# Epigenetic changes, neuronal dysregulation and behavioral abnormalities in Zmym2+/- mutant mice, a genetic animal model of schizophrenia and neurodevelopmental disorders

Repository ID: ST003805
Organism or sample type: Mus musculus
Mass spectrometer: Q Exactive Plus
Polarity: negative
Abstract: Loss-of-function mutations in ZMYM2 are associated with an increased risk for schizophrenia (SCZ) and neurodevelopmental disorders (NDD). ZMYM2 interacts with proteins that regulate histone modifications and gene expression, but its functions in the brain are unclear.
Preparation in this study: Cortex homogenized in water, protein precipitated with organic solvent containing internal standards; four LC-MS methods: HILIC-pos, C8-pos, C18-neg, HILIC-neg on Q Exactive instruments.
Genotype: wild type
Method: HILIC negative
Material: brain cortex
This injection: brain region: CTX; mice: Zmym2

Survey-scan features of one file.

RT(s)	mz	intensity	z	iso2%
255	102.056	4.1e5	-	-
255	130.088	2.5e5	-	-
255	157.012	2.3e5	-	-
256	117.019	1.2e6	-	-
256	97.988	4.7e5	-	-
256	72.993	4.0e5	-	-
256	381.085	3.3e5	-	-
256	239.015	1.3e5	-	-
256	124.999	1.3e6	-	-
256	217.033	6.4e5	-	-
256	163.040	1.5e5	-	-
256	380.089	1.1e5	-	-
256	73.030	3.0e5	-	-
256	77.013	1.3e5	-	-
257	87.009	9.6e5	-	-
259	124.999	1.2e6	-	-
259	103.004	9.3e5	-	-
259	97.988	5.2e5	-	-
259	221.011	2.6e5	-	-
259	391.070	6.1e5	-	-
259	169.012	1.6e5	-	-
259	307.068	1.1e5	-	-
260	390.102	1.6e5	1	-
260	111.020	6.0e5	-	-
260	119.017	3.0e5	-	-
260	95.997	1.7e5	-	-
260	290.089	1.3e5	-	-
260	170.046	3.3e5	1	-
260	109.041	1.4e5	-	-
260	392.073	1.3e5	-	-
261	201.026	1.3e5	-	-
261	119.035	1.2e5	-	-
261	111.020	7.3e5	1	-
262	97.988	4.9e5	-	-
262	129.019	3.2e5	-	-
262	73.030	2.7e5	-	-
262	390.073	1.8e5	-	-
262	176.047	5.9e5	-	-
262	94.981	7.4e5	-	-
262	122.976	2.1e5	-	-
262	76.970	7.5e5	-	-
262	255.108	4.3e5	-	-
263	232.925	1.3e6	-	-
263	124.999	1.2e6	-	-
263	103.004	9.7e5	-	-
263	173.958	9.2e5	-	-
263	146.966	8.4e5	-	-
263	142.999	3.9e5	-	-
263	285.047	2.9e5	-	-
263	419.064	2.7e5	-	-
263	73.030	2.5e5	-	-
263	156.078	1.9e5	1	-
263	259.013	1.5e5	-	-
263	234.922	1.3e5	-	-
263	124.007	3.2e5	-	-
263	246.941	2.4e5	-	-
263	292.892	2.1e5	-	-
263	358.947	1.1e5	-	-
263	208.069	1.1e5	-	-
263	156.944	5.7e5	-	-
263	390.255	1.2e5	-	-
264	200.990	2.8e5	-	-
264	169.963	1.6e5	-	-
264	187.973	2.8e5	-	-
264	188.971	2.0e5	-	-
264	136.937	1.3e5	-	-
264	511.329	1.1e5	-	-
264	123.992	1.0e6	-	-
264	176.043	4.4e5	-	-
264	253.021	2.8e5	-	-
265	142.999	4.1e5	-	-
265	155.947	8.6e5	1	-
265	127.001	1.8e5	-	-
265	129.019	4.1e5	-	-
265	73.029	2.8e5	-	-
265	233.924	2.1e5	-	-
265	174.962	1.4e5	-	-
265	193.054	2.8e5	-	-
266	97.988	4.4e5	-	-
266	283.069	1.1e6	1	-
266	122.976	2.7e5	-	-
266	436.079	2.2e5	-	-
267	437.075	8.1e5	-	-
267	124.999	1.0e6	-	-
267	76.970	9.0e5	-	-
267	73.030	2.7e5	-	-
267	97.988	4.1e5	-	-
267	95.997	1.8e5	-	-
267	127.999	1.2e5	-	-
268	129.019	6.1e5	-	-
268	145.014	1.3e6	1	-
268	101.024	4.6e5	-	-
268	191.020	3.5e5	-	-
268	321.119	1.2e5	-	-
269	76.970	8.3e5	-	-
269	99.006	3.1e5	-	-
269	108.996	2.7e5	-	-
269	87.009	6.2e5	1	-
269	129.019	5.8e5	-	-
269	101.024	4.7e5	-	-
269	363.075	4.5e5	-	-
269	324.093	4.1e5	-	-
269	147.030	3.4e5	-	-
269	273.050	1.7e5	-	-
269	85.030	1.3e5	-	-
270	99.009	3.9e5	-	-
270	73.030	2.9e5	-	-
270	76.970	7.8e5	-	-
270	129.019	4.7e5	-	-
271	437.045	1.3e5	-	-
271	123.992	7.9e5	-	-
271	377.024	2.1e5	-	-
271	295.020	1.3e5	-	-
271	355.042	1.0e6	1	-
271	459.027	1.6e5	-	-
271	358.016	1.4e5	-	-
272	438.079	1.6e5	-	-
272	124.988	1.6e5	-	-
272	362.078	1.2e5	-	-
272	123.992	9.4e5	-	-
272	99.009	7.5e5	-	-
272	275.043	5.3e5	1	-
272	129.019	6.1e5	1	-
272	130.087	2.1e5	-	-
272	85.030	1.5e5	-	-
273	337.078	1.3e5	1	-
273	142.999	1.4e6	-	-
273	124.999	1.1e6	-	-
273	99.009	7.5e5	-	-
273	71.014	5.4e5	-	-
273	73.029	2.8e5	-	-
273	83.014	1.5e5	-	-
273	136.937	1.1e5	-	-
274	102.056	2.5e5	-	-
274	257.987	2.2e5	-	-
274	96.976	1.2e5	-	-
274	124.988	2.1e5	-	-
274	76.970	9.2e5	-	-
274	97.988	3.9e5	-	-
274	130.087	1.9e5	1	-
274	127.002	1.6e5	-	-
274	136.937	1.4e5	-	-
274	416.270	1.1e5	-	-
275	310.077	2.6e5	1	-
275	142.020	6.8e5	-	-
275	154.062	3.8e5	-	-
275	254.961	2.4e5	-	-
275	141.023	1.1e5	-	-
276	124.999	1.0e6	-	-
276	285.047	2.9e5	-	-
276	263.013	1.1e5	-	-
276	253.021	2.7e5	-	-
276	169.963	1.5e5	-	-
276	187.973	3.1e5	-	-
276	200.990	2.8e5	-	-
276	276.943	1.6e5	-	-
277	127.001	2.0e5	-	-
277	123.992	9.2e5	-	-
277	99.008	4.5e5	-	-
277	177.040	3.4e5	-	-
277	73.030	3.1e5	-	-
277	305.024	1.9e5	-	-
277	181.010	1.7e5	-	-
277	223.020	4.0e5	-	-
277	122.976	3.3e5	-	-
277	193.054	2.7e5	1	-
277	208.073	1.8e5	-	-
277	113.022	1.3e5	-	-
277	143.021	1.3e5	-	-
278	155.947	9.7e5	-	-
278	173.958	9.6e5	-	-
278	76.970	9.1e5	-	-
278	99.006	3.9e5	-	-
278	246.941	2.5e5	-	-
278	124.999	1.0e6	-	-
278	156.944	5.9e5	-	-
279	123.992	8.5e5	-	-
279	142.999	6.9e5	-	-
279	97.988	4.2e5	1	-
279	122.976	3.2e5	-	-
279	174.962	1.5e5	-	-
279	95.997	1.5e5	-	-
279	345.016	1.3e5	-	-
279	194.940	1.3e5	-	-
280	129.019	3.6e5	-	-
280	232.925	1.3e6	-	-
280	524.300	3.2e5	1	8
280	292.892	2.0e5	-	-
280	286.974	1.5e5	-	-
280	234.922	1.4e5	-	-
280	76.970	9.4e5	-	-
280	233.924	2.0e5	-	-
280	127.002	1.6e5	-	-
281	568.269	6.7e5	-	-
281	136.937	1.2e5	-	-
281	99.009	3.4e5	1	-
281	124.999	9.7e5	-	-
281	108.020	9.5e5	-	-
281	151.020	3.1e5	-	-
281	569.273	2.4e5	-	-
